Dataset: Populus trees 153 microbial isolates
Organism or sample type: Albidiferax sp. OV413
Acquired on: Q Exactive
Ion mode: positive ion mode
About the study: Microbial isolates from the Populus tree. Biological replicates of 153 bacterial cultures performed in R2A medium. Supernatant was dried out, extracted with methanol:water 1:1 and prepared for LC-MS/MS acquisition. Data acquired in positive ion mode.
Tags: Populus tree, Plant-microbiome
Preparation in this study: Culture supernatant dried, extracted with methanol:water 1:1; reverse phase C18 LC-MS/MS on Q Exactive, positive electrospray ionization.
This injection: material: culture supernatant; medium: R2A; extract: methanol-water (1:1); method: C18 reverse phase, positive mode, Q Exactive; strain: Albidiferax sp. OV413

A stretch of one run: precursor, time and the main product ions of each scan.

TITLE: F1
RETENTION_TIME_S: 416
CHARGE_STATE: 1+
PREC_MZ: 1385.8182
│ m/z │ Abundance │
│ 228.1958 │ 9 │
│ 242.1498 │ 11 │
│ 256.1913 │ 24 │
│ 329.1822 │ 19 │
│ 371.2175 │ 18 │
│ 440.2399 │ 52 │
│ 441.2425 │ 8 │
│ 442.2662 │ 7 │
│ 458.2502 │ 42 │
│ 543.3381 │ 10 │
│ 553.3235 │ 100 │
│ 554.3263 │ 15 │
│ 571.3344 │ 51 │
│ 572.3385 │ 10 │
│ 684.4174 │ 28 │
│ 753.4410 │ 20 │
│ 771.4453 │ 8 │
│ 866.5255 │ 8 │

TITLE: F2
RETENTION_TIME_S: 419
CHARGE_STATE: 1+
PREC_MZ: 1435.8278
│ m/z │ Abundance │
│ 105.1249 │ 1 │
│ 147.9670 │ 1 │
│ 326.0679 │ 1 │
│ 569.3448 │ 2 │
│ 570.3538 │ 2 │
│ 671.4267 │ 1 │
│ 858.9634 │ 1 │
│ 1028.1770 │ 1 │
│ 1065.6152 │ 14 │
│ 1066.6196 │ 3 │
│ 1331.0049 │ 1 │
│ 1335.7417 │ 1 │
│ 1375.3672 │ 1 │
│ 1391.8033 │ 2 │
│ 1417.8246 │ 3 │
│ 1435.8276 │ 100 │

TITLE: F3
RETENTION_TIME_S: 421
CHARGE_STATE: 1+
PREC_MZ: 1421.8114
│ m/z │ Abundance │
│ 167.8853 │ 4 │
│ 258.9587 │ 4 │
│ 343.9164 │ 4 │
│ 444.5196 │ 4 │
│ 587.4760 │ 4 │
│ 954.5023 │ 4 │
│ 1021.7795 │ 5 │
│ 1051.6057 │ 23 │
│ 1095.3059 │ 4 │
│ 1421.8114 │ 100 │

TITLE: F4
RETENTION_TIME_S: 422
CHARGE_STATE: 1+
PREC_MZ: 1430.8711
│ m/z │ Abundance │
│ 242.1503 │ 10 │
│ 256.1908 │ 15 │
│ 329.1822 │ 10 │
│ 371.2181 │ 8 │
│ 442.2668 │ 11 │
│ 454.2554 │ 38 │
│ 472.2659 │ 34 │
│ 541.3232 │ 7 │
│ 555.3510 │ 8 │
│ 567.3395 │ 100 │
│ 568.3425 │ 11 │
│ 585.3500 │ 62 │
│ 586.3533 │ 9 │
│ 698.4340 │ 35 │
│ 767.4557 │ 34 │
│ 785.4664 │ 12 │
│ 880.5398 │ 14 │
│ 1139.6940 │ 8 │

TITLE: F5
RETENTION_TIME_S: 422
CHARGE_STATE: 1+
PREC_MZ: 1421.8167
│ m/z │ Abundance │
│ 133.1383 │ 2 │
│ 148.1313 │ 2 │
│ 150.0694 │ 2 │
│ 184.9996 │ 2 │
│ 214.2237 │ 2 │
│ 339.1136 │ 2 │
│ 363.8561 │ 2 │
│ 374.3266 │ 2 │
│ 723.1452 │ 2 │
│ 725.4935 │ 2 │
│ 728.8611 │ 2 │
│ 767.1282 │ 2 │
│ 1051.6021 │ 20 │
│ 1052.6090 │ 5 │
│ 1063.8979 │ 2 │
│ 1216.8574 │ 2 │
│ 1403.8071 │ 3 │
│ 1421.8124 │ 100 │

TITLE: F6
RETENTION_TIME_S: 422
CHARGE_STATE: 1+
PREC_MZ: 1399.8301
│ m/z │ Abundance │
│ 228.1960 │ 8 │
│ 242.1502 │ 10 │
│ 256.1909 │ 26 │
│ 298.1400 │ 8 │
│ 329.1823 │ 12 │
│ 355.2343 │ 6 │
│ 371.2181 │ 15 │
│ 440.2395 │ 54 │
│ 442.2661 │ 9 │
│ 458.2502 │ 38 │
│ 553.3235 │ 100 │
│ 554.3272 │ 13 │
│ 571.3344 │ 59 │
│ 572.3375 │ 8 │
│ 684.4188 │ 27 │
│ 753.4395 │ 21 │
│ 771.4510 │ 9 │
│ 866.5244 │ 7 │

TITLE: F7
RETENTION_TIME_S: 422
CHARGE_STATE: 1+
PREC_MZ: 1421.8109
│ m/z │ Abundance │
│ 123.0804 │ 4 │
│ 128.9384 │ 3 │
│ 343.8943 │ 4 │
│ 370.8574 │ 4 │
│ 445.3077 │ 4 │
│ 574.3427 │ 3 │
│ 657.1373 │ 4 │
│ 708.7161 │ 4 │
│ 770.7790 │ 4 │
│ 876.3560 │ 3 │
│ 993.0193 │ 4 │
│ 1049.8376 │ 4 │
│ 1051.5981 │ 27 │
│ 1052.6058 │ 6 │
│ 1172.4019 │ 4 │
│ 1341.4058 │ 4 │
│ 1373.9791 │ 4 │
│ 1421.8130 │ 100 │

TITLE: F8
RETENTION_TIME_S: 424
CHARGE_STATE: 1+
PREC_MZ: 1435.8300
│ m/z │ Abundance │
│ 136.1218 │ 6 │
│ 156.1463 │ 5 │
│ 176.0000 │ 5 │
│ 196.9164 │ 4 │
│ 228.7585 │ 5 │
│ 233.9162 │ 5 │
│ 250.9271 │ 5 │
│ 263.1955 │ 5 │
│ 281.2214 │ 5 │
│ 322.1745 │ 5 │
│ 337.3252 │ 5 │
│ 492.4001 │ 5 │
│ 652.7798 │ 6 │
│ 716.4965 │ 5 │
│ 1065.6122 │ 17 │
│ 1135.3817 │ 5 │
│ 1379.0762 │ 7 │
│ 1435.8285 │ 100 │

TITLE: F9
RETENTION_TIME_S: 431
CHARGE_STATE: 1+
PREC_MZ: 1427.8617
│ m/z │ Abundance │
│ 256.2272 │ 9 │
│ 284.2220 │ 24 │
│ 329.1823 │ 8 │
│ 399.2477 │ 13 │
│ 442.2661 │ 7 │
│ 456.2707 │ 9 │
│ 472.3035 │ 6 │
│ 482.2865 │ 50 │
│ 483.2898 │ 7 │
│ 500.2977 │ 33 │
│ 585.3853 │ 7 │
│ 595.3705 │ 100 │
│ 596.3742 │ 14 │
│ 613.3807 │ 47 │
│ 726.4655 │ 24 │
│ 777.4736 │ 8 │
│ 795.4889 │ 19 │
│ 813.4957 │ 7 │

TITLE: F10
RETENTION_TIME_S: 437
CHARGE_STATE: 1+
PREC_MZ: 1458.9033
│ m/z │ Abundance │
│ 242.1507 │ 10 │
│ 284.2221 │ 18 │
│ 329.1821 │ 9 │
│ 399.2496 │ 8 │
│ 442.2668 │ 11 │
│ 456.2688 │ 8 │
│ 482.2860 │ 37 │
│ 500.2967 │ 37 │
│ 512.2717 │ 9 │
│ 569.3531 │ 8 │
│ 585.3843 │ 9 │
│ 595.3711 │ 100 │
│ 596.3724 │ 12 │
│ 613.3820 │ 63 │
│ 726.4649 │ 41 │
│ 727.4654 │ 9 │
│ 795.4880 │ 32 │
│ 908.5740 │ 8 │

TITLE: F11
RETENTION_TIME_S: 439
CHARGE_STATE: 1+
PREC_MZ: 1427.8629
│ m/z │ Abundance │
│ 201.1226 │ 6 │
│ 256.2277 │ 11 │
│ 284.2223 │ 27 │
│ 329.1826 │ 12 │
│ 355.2354 │ 6 │
│ 399.2485 │ 16 │
│ 442.2658 │ 11 │
│ 468.2707 │ 56 │
│ 486.2814 │ 32 │
│ 553.3588 │ 7 │
│ 555.3503 │ 7 │
│ 581.3552 │ 100 │
│ 582.3588 │ 12 │
│ 599.3660 │ 50 │
│ 600.3674 │ 9 │
│ 712.4498 │ 25 │
│ 781.4724 │ 20 │
│ 799.4791 │ 9 │

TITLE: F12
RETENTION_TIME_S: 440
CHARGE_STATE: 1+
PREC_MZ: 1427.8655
│ m/z │ Abundance │
│ 201.1234 │ 14 │
│ 242.1499 │ 19 │
│ 256.2272 │ 12 │
│ 284.2228 │ 32 │
│ 313.9843 │ 13 │
│ 313.9988 │ 10 │
│ 314.0294 │ 10 │
│ 329.1826 │ 11 │
│ 355.2341 │ 10 │
│ 399.2483 │ 21 │
│ 442.2663 │ 12 │
│ 468.2712 │ 64 │
│ 486.2822 │ 41 │
│ 581.3547 │ 100 │
│ 582.3592 │ 18 │
│ 599.3654 │ 64 │
│ 712.4489 │ 20 │
│ 781.4700 │ 27 │
